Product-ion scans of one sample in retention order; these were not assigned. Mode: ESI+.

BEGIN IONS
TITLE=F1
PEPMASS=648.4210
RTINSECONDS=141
648.418 100
589.347 25
529.289 20
507.363 6
405.293 5
465.351 5
184.073 4
588.372 4
440.343 3
613.377 2
146.983 2
588.346 1
489.360 1
439.343 1
630.360 1
531.366 1
END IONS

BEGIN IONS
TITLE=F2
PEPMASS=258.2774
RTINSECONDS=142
258.280 100
58.070 13
240.273 13
241.141 11
98.976 11
157.012 9
132.086 7
216.148 5
223.154 4
173.136 4
57.072 3
198.163 3
100.071 2
174.128 2
165.074 1
140.000 1
62.069 1
102.133 1
93.069 1
199.141 1
END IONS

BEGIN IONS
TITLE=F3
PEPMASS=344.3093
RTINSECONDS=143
327.079 100
344.310 55
327.009 34
98.985 24
250.998 21
174.993 13
268.301 8
215.031 7
327.196 5
233.038 5
153.070 4
251.054 3
308.315 3
215.020 3
152.059 3
END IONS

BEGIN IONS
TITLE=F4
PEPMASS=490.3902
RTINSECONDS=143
490.384 100
100.113 65
318.315 29
455.330 23
430.285 13
416.293 9
389.173 9
447.308 7
181.081 4
429.289 3
153.091 3
341.307 3
336.327 3
83.091 3
81.075 3
END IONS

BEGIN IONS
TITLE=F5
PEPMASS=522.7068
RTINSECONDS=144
459.219 100
501.298 74
506.356 50
104.109 33
492.304 33
184.073 28
500.798 25
460.215 20
459.244 19
507.369 19
136.930 18
132.132 17
459.362 16
403.201 15
504.346 12
491.783 8
88.119 7
264.264 6
323.242 3
END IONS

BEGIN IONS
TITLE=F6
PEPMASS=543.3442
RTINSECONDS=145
543.345 100
506.358 15
104.107 10
513.809 7
459.214 6
483.178 3
504.814 3
459.243 3
503.252 2
341.318 2
506.273 2
341.300 2
443.230 2
184.075 2
503.235 1
506.305 1
323.231 1
379.276 1
162.948 1
447.224 1
86.098 1
316.948 1
240.091 1
514.290 1
184.069 1
447.315 1
439.191 1
192.959 1
364.197 1
166.067 1
240.105 1
END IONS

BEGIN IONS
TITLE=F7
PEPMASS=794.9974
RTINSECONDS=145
546.354 100
794.996 58
547.355 19
487.273 17
487.290 14
104.112 5
547.375 4
END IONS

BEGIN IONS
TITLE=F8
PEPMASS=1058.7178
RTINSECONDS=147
1058.719 100
1047.736 4
524.373 3
546.353 2
997.586 1
547.357 1
506.354 1
966.606 1
538.384 1
104.108 1
184.072 1
997.528 1
997.563 1
805.024 1
END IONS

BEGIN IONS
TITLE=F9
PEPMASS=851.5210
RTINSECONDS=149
851.530 100
524.371 33
546.353 8
547.359 5
792.452 5
184.074 5
790.502 4
833.542 4
833.488 3
668.458 3
506.364 2
487.280 2
815.514 2
488.283 2
END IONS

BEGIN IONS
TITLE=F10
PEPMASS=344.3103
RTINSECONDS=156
344.309 100
327.077 38
327.009 20
268.299 9
98.984 8
174.991 7
215.029 4
300.291 4
327.202 4
251.000 4
268.312 3
152.062 2
58.066 2
88.112 2
102.129 2
228.092 2
251.044 1
END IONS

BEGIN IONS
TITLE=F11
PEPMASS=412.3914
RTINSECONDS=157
412.392 100
59.063 41
100.114 14
88.114 6
395.267 4
395.300 4
395.352 4
83.088 3
371.232 3
311.215 2
353.265 2
184.073 2
109.100 2
END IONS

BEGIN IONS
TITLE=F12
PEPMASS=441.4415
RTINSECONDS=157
441.443 100
88.113 67
321.211 64
381.233 43
383.305 20
385.231 9
324.244 8
59.067 8
354.206 6
102.124 4
100.110 2
99.044 2
END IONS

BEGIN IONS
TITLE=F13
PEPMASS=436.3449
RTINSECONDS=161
149.027 100
391.282 81
419.265 74
184.074 60
271.973 24
383.261 19
125.000 15
353.239 14
271.963 12
335.213 9
315.964 9
127.141 8
88.112 8
102.131 7
88.120 7
161.137 6
419.337 5
376.229 5
347.222 5
END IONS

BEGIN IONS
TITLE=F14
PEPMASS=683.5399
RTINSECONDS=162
353.267 100
623.357 3
END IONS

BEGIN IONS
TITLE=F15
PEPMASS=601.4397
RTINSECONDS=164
601.433 100
592.922 43
541.168 35
541.284 28
416.255 22
177.105 17
133.085 17
374.307 16
481.197 9
89.056 8
134.090 6
460.352 3
END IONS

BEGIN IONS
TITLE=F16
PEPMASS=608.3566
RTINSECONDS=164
184.073 100
341.307 94
467.341 79
467.381 36
449.368 25
449.345 14
590.352 11
591.376 10
455.362 9
548.328 7
392.283 7
482.315 7
590.378 6
482.330 6
591.348 5
492.408 5
464.320 5
548.124 4
547.272 4
256.274 3
590.406 3
END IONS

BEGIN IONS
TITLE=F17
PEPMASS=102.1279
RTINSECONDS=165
102.129 100
60.048 40
60.084 31
58.067 1
57.073 1
END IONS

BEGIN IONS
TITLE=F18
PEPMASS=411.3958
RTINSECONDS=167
310.169 100
59.061 100
184.072 80
393.362 53
88.112 50
411.397 41
137.062 39
394.259 27
393.332 26
END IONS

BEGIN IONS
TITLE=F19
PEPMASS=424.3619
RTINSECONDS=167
407.316 100
239.149 97
315.271 32
323.222 29
407.357 27
133.085 26
407.341 21
240.131 16
89.059 16
88.115 14
389.297 9
169.023 7
102.126 7
100.116 7
189.164 6
323.239 6
113.004 5
89.071 4
END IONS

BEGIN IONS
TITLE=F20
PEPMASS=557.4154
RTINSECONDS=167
548.883 100
133.086 92
371.224 82
540.421 68
372.229 61
377.231 41
428.274 33
372.244 31
89.062 28
100.117 21
548.907 19
221.137 16
526.885 12
409.205 11
178.114 7
134.089 6
90.065 5
END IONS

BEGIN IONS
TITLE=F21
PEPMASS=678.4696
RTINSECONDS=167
678.464 100
184.073 23
618.310 2
646.421 1
177.115 1
519.388 1
END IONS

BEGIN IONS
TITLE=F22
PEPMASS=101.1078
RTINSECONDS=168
101.110 100
59.062 26
84.090 22
55.057 11
60.049 10
56.060 9
56.069 2
54.045 1
END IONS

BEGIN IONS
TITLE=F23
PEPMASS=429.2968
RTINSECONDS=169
429.302 100
369.231 7
89.116 2
59.068 2
88.119 1
102.132 1
END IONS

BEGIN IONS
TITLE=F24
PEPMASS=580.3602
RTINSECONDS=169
439.343 100
580.364 86
562.355 11
520.258 6
395.310 4
184.077 3
END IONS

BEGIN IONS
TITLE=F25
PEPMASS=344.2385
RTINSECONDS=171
327.078 100
327.010 45
215.024 16
98.984 15
174.993 14
174.037 14
268.296 11
327.199 10
250.995 9
251.008 8
152.059 6
251.049 5
153.070 4
233.033 4
175.047 3
88.111 3
END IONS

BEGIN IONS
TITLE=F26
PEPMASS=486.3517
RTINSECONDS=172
486.348 100
88.113 32
102.122 5
59.061 4
326.157 3
END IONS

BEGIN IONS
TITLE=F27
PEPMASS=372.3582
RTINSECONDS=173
372.359 100
59.063 66
355.112 61
327.208 39
337.304 25
88.113 19
337.353 16
123.112 14
355.329 11
137.130 11
283.259 10
89.058 10
153.160 9
355.197 9
337.339 8
184.078 6
98.985 6
355.352 6
295.180 5
60.062 5
239.199 5
355.219 4
166.085 4
355.138 3
57.073 2
175.042 2
END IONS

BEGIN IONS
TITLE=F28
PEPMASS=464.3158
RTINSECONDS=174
464.318 100
172.115 41
88.114 40
377.208 26
447.111 18
321.181 18
429.325 15
207.030 14
102.131 13
341.002 12
429.080 12
381.217 11
341.065 10
404.254 8
341.027 8
74.097 6
116.051 6
381.174 5
223.061 4
57.072 2
181.012 2
END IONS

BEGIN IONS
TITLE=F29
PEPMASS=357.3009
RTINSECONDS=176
357.296 100
247.239 31
265.254 29
339.290 26
88.116 25
268.997 23
297.284 14
177.161 13
252.952 13
227.144 12
59.063 10
176.943 8
176.956 8
95.088 8
89.066 8
340.257 7
297.143 7
73.054 7
121.100 7
237.019 6
97.103 6
161.096 5
151.151 5
209.081 3
121.058 2
END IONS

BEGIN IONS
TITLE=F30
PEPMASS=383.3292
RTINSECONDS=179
383.331 100
323.226 70
322.995 4
309.208 4
365.340 4
322.214 3
88.114 3
296.189 3
291.259 2
324.156 2
322.966 2
END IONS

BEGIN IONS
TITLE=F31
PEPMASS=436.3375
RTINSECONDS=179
436.342 100
391.284 45
149.023 32
184.077 10
419.355 10
271.980 7
167.033 5
113.134 4
261.156 3
355.235 3
353.194 3
335.239 3
324.192 3
88.113 3
419.333 2
376.007 2
376.220 2
373.242 2
127.147 2
88.105 2
279.158 2
END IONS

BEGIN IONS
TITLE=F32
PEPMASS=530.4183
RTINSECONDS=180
530.410 100
88.114 19
471.313 19
477.371 9
512.395 7
184.078 4
389.122 3
389.286 3
123.077 3
341.303 3
409.294 2
397.293 2
378.282 2
471.335 2
346.950 1
100.110 1
470.223 1
109.098 1
104.112 1
59.064 1
END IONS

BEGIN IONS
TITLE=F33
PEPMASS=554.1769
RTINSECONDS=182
371.101 100
355.071 89
223.064 29
267.002 27
554.182 20
281.051 15
519.141 13
207.032 12
297.080 7
537.154 4
429.084 4
445.115 4
503.116 3
END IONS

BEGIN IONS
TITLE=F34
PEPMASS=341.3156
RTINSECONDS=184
323.226 100
59.063 35
165.070 14
323.310 13
228.095 9
102.093 7
296.293 7
249.192 6
152.060 6
324.300 6
158.993 5
341.318 5
183.061 4
END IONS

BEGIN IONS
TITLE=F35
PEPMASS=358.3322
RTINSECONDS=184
358.332 100
341.092 84
300.291 28
256.963 17
282.284 15
270.280 7
152.063 7
60.047 6
295.301 5
88.114 4
165.075 3
102.091 3
252.268 3
END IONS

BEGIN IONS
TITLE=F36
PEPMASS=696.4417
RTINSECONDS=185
351.308 100
352.311 90
477.356 40
555.405 24
618.375 23
678.420 12
581.541 9
678.391 7
653.311 6
184.074 4
367.277 4
636.545 3
598.429 3
END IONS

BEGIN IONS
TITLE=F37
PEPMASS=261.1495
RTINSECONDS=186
98.975 100
140.003 68
99.979 46
159.031 41
160.003 31
159.002 31
141.003 23
201.062 19
160.033 14
226.148 12
200.050 11
166.088 10
140.986 10
141.036 10
END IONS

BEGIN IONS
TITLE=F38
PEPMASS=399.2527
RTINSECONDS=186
399.255 100
338.963 20
199.071 14
299.162 14
341.201 10
124.993 6
381.318 6
59.066 4
101.097 4
99.045 3
173.007 3
382.338 3
256.959 2
111.043 2
184.066 2
381.261 1
358.220 1
55.064 1
57.073 1
83.092 1
END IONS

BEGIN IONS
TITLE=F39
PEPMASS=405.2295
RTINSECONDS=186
405.229 100
323.231 21
370.270 5
241.028 4
345.234 4
327.994 3
363.175 2
149.030 2
364.253 1
305.197 1
END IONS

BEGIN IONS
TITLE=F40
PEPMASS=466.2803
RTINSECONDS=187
466.284 100
406.231 36
431.265 26
324.224 18
449.376 14
300.105 14
245.234 6
323.227 6
408.204 5
370.185 5
294.317 5
187.015 5
449.389 4
356.163 4
133.088 3
121.096 3
406.209 3
405.241 3
393.135 3
147.122 2
312.321 2
123.116 2
449.281 1
97.104 1
END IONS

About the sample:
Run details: run type: pooled QC
Title: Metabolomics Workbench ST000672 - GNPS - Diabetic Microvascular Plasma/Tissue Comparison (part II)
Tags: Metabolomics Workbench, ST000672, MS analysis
